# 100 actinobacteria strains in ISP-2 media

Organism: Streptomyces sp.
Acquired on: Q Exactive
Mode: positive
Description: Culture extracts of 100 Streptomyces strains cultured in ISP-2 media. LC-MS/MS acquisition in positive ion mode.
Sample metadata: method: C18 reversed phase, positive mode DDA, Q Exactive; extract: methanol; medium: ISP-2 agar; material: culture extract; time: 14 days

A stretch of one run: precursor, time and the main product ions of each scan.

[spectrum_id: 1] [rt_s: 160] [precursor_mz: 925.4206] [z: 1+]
# Mass,norm. int.
539.2457,1000
288.1188,339
482.2236,183
213.1233,164
240.0975,164
298.1028,128
258.1083,111
315.1297,110
540.2491,98
354.1633,77
712.3409,72
381.2133,72
225.1230,68
713.3459,57

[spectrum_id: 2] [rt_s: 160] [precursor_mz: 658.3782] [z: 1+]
# Mass,norm. int.
387.2238,1000
211.1441,490
183.1492,473
282.1813,336
464.2870,239
535.3237,234
353.2185,225
482.2974,193
294.1812,152
458.2610,148
388.2271,125
201.1234,121
229.1545,120
365.2184,118

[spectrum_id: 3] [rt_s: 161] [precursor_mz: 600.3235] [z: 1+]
# Mass,norm. int.
245.1132,1000
243.1339,356
215.1391,112
367.1975,73
116.0705,65
358.1970,64
254.1132,63
129.1022,56
246.1167,48
385.2082,48
211.1438,43
183.1489,42
456.2812,42
185.0920,39

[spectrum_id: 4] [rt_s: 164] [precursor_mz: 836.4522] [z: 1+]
# Mass,norm. int.
836.4508,1000
551.2818,353
129.1021,342
608.3037,154
529.2977,145
228.1707,144
818.4410,130
533.2718,124
229.1546,84
511.2880,59
301.1507,58
436.2546,50
183.1485,42
213.1234,39

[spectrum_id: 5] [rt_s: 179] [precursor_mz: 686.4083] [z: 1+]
# Mass,norm. int.
415.2549,1000
183.1491,608
211.1440,589
296.1967,577
367.2339,330
549.3391,298
464.2865,292
482.2971,182
567.3497,181
339.2388,156
294.1810,155
201.1232,140
379.2339,140
416.2579,126

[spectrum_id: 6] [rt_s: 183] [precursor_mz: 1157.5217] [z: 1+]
# Mass,norm. int.
647.2782,1000
511.2507,332
398.1671,263
284.1391,241
630.2504,189
428.1924,138
396.2243,138
648.2815,137
256.1445,125
341.1607,116
283.1400,104
760.3607,87
629.2685,71
497.2136,65

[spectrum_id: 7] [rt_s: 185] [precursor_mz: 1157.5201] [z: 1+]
# Mass,norm. int.
647.2779,1000
511.2501,274
398.1661,262
284.1391,242
630.2516,180
396.2243,148
428.1927,116
341.1604,116
648.2792,114
256.1443,106
381.1397,90
760.3613,87
629.2668,84
283.1403,79

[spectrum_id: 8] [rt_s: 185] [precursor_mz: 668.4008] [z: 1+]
# Mass,norm. int.
405.2130,1000
229.1545,501
650.3867,449
423.2232,373
535.3238,355
197.1282,311
187.1442,217
422.2394,215
294.1811,194
208.1079,193
212.1027,188
517.3140,173
116.0706,172
507.3285,156

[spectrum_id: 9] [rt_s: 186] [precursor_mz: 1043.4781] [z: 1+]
# Mass,norm. int.
533.2350,1000
284.1393,473
511.2507,469
398.1668,453
396.2242,190
256.1443,165
428.1926,157
341.1606,144
283.1401,141
515.2244,128
534.2390,117
646.3190,113
483.2560,111
494.2232,109

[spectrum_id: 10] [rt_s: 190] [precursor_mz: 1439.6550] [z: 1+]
# Mass,norm. int.
1439.6530,1000
512.2081,157
533.2343,102
820.8262,51
827.4250,47
404.4796,46
379.7591,38
130.1065,32

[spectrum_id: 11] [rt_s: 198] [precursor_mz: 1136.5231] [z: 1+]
# Mass,norm. int.
825.4355,1000
397.2082,786
284.1240,601
496.2766,438
369.2131,271
923.4102,223
625.3190,196
826.4385,172
468.2815,157
610.3186,143
155.0815,114
429.2339,109
807.4220,98
709.3883,95

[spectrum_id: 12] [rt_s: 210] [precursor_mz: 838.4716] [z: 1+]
# Mass,norm. int.
215.1390,1000
437.2027,854
409.2081,447
169.1334,431
272.1605,259
550.2866,226
385.2448,226
338.1347,224
581.3657,210
607.3063,140
367.2336,135
197.1283,134
438.2061,109
310.2119,101

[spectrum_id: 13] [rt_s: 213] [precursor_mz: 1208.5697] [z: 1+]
# Mass,norm. int.
1208.5687,1000
512.2104,141
283.1408,42
1022.4921,31
318.8391,28
663.2769,28
975.9204,26
658.6614,25
317.3179,25
780.4332,24
763.4175,24
311.8835,23
146.8353,23
328.9854,22

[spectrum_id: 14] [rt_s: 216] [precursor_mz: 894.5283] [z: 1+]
# Mass,norm. int.
680.3977,1000
468.2450,645
567.3134,645
226.1186,558
339.2026,484
581.3292,465
652.4022,390
779.4658,312
438.2709,240
681.4014,200
101.0709,179
325.1869,169
751.4718,119
539.3179,112

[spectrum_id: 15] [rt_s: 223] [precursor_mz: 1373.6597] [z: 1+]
# Mass,norm. int.
229.1546,1000
212.1029,558
440.2502,545
534.2200,398
647.3006,158
934.4122,155
821.3283,152
916.4036,145
167.0814,125
314.1512,121
470.2037,115
553.3322,113
906.4224,108
601.2600,103

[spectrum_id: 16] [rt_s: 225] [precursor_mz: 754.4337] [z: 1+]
# Mass,norm. int.
413.2028,1000
211.1439,691
229.1545,601
526.2864,582
300.1187,398
385.2079,391
183.1490,369
324.2280,241
395.1922,145
508.2764,133
316.1497,95
326.1711,88
296.2334,85
414.2063,81

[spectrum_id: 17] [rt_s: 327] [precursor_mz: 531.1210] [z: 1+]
# Mass,norm. int.
338.0479,1000
312.0687,274
310.0530,162
339.0522,146
340.0636,72
320.0373,69
292.0425,60
294.0581,46
311.0602,41
531.1212,35
313.0724,26
457.1215,25
503.1271,25
146.0599,23

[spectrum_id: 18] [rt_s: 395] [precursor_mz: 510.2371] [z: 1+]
# Mass,norm. int.
433.1536,1000
465.1799,833
387.1928,645
331.1303,406
377.0909,178
409.1173,148
434.1569,101
466.1837,90
369.1828,62
388.1966,57
123.0804,55
113.0595,55
332.1341,44
111.0803,34

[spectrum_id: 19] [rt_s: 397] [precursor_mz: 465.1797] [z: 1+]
# Mass,norm. int.
331.1302,1000
433.1537,897
387.1930,421
377.0912,391
465.1801,124
369.1820,123
434.1575,103
321.0287,97
332.1338,82
409.1169,77
388.1964,61
123.0804,56
113.0596,52
378.0954,50

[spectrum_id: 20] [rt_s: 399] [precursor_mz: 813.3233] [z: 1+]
# Mass,norm. int.
445.0565,1000
399.0511,368
813.3241,245
427.0456,108
446.0594,95
400.0540,38
369.2744,38
401.0674,32
171.0761,27
351.2639,23

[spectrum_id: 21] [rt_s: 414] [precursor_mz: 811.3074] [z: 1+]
# Mass,norm. int.
445.0565,1000
399.0511,417
811.3077,173
427.0462,122
446.0594,108
367.2591,48
401.0665,43
400.0544,42
171.0763,26

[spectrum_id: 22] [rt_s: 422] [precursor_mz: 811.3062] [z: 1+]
# Mass,norm. int.
445.0564,1000
399.0511,428
811.3081,155
446.0594,135
427.0459,95
367.2587,65
401.0665,45
400.0538,37
123.0802,35
551.5015,30
666.2327,29
113.0596,25
349.2479,21
145.0968,21

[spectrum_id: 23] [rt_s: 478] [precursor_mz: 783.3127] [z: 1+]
# Mass,norm. int.
445.0565,1000
399.0511,476
783.3137,125
427.0460,119
446.0594,107
339.2643,47
401.0667,47
400.0547,42
171.0763,37
145.0968,24
440.0781,22

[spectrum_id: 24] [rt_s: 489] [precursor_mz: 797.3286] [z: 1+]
# Mass,norm. int.
445.0565,1000
399.0511,459
427.0460,116
446.0592,115
797.3291,111
400.0540,50
353.2796,47
401.0668,47
145.0971,22
171.0762,22

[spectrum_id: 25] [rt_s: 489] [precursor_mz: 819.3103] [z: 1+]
# Mass,norm. int.
819.3110,1000
467.0386,205
375.2620,71
123.0416,49
378.0272,44
405.0380,39
359.2672,37
197.0781,34
439.0429,33
423.0486,27
181.0837,27
468.0416,23
195.0993,21
123.0802,19

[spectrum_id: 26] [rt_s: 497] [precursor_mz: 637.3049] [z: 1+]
# Mass,norm. int.
582.2462,1000
526.1833,596
583.2489,479
527.1859,235
525.1799,165
581.2429,136
470.1211,87
337.0235,76
393.0862,75
394.0897,74
338.0266,46
584.2515,40
469.1173,40
471.1234,30

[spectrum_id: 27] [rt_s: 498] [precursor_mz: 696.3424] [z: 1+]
# Mass,norm. int.
581.2427,1000
637.3052,295
525.1799,291
582.2460,164
638.3083,60
393.0862,36
526.1830,36
469.1173,26
337.0239,20

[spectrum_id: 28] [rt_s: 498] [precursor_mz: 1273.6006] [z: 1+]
# Mass,norm. int.
581.2424,1000
637.3049,348
525.1798,266
582.2462,99
638.3097,29
393.0861,27
469.1176,20

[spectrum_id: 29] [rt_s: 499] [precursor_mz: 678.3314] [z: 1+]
# Mass,norm. int.
581.2427,1000
525.1797,361
537.4872,221
637.3051,183
582.2458,180
526.1831,59
638.3080,44
393.0859,42
469.1175,34
337.0234,21
538.4902,21

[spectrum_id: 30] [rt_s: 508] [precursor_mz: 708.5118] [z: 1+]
# Mass,norm. int.
551.3282,1000
607.3910,704
495.2660,676
567.4984,365
552.3307,171
608.3942,159
663.4536,136
163.0753,132
496.2692,95
568.4995,79
439.2029,55
123.0803,40
664.4564,33
327.2897,31

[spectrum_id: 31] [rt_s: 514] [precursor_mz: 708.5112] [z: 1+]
# Mass,norm. int.
551.3281,1000
607.3908,624
495.2657,622
552.3315,163
663.4531,151
608.3943,147
567.4985,138
496.2691,81
439.2024,39
664.4550,38
568.5010,33
123.0802,26

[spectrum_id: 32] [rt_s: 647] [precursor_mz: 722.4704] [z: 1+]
# Mass,norm. int.
722.4706,1000
581.5135,188
167.9797,124
466.2302,82
401.2060,66
226.9515,58
567.4976,57
679.4258,42
185.9901,38
480.2462,30
415.2222,30
301.2116,27
580.4975,27
582.5168,26
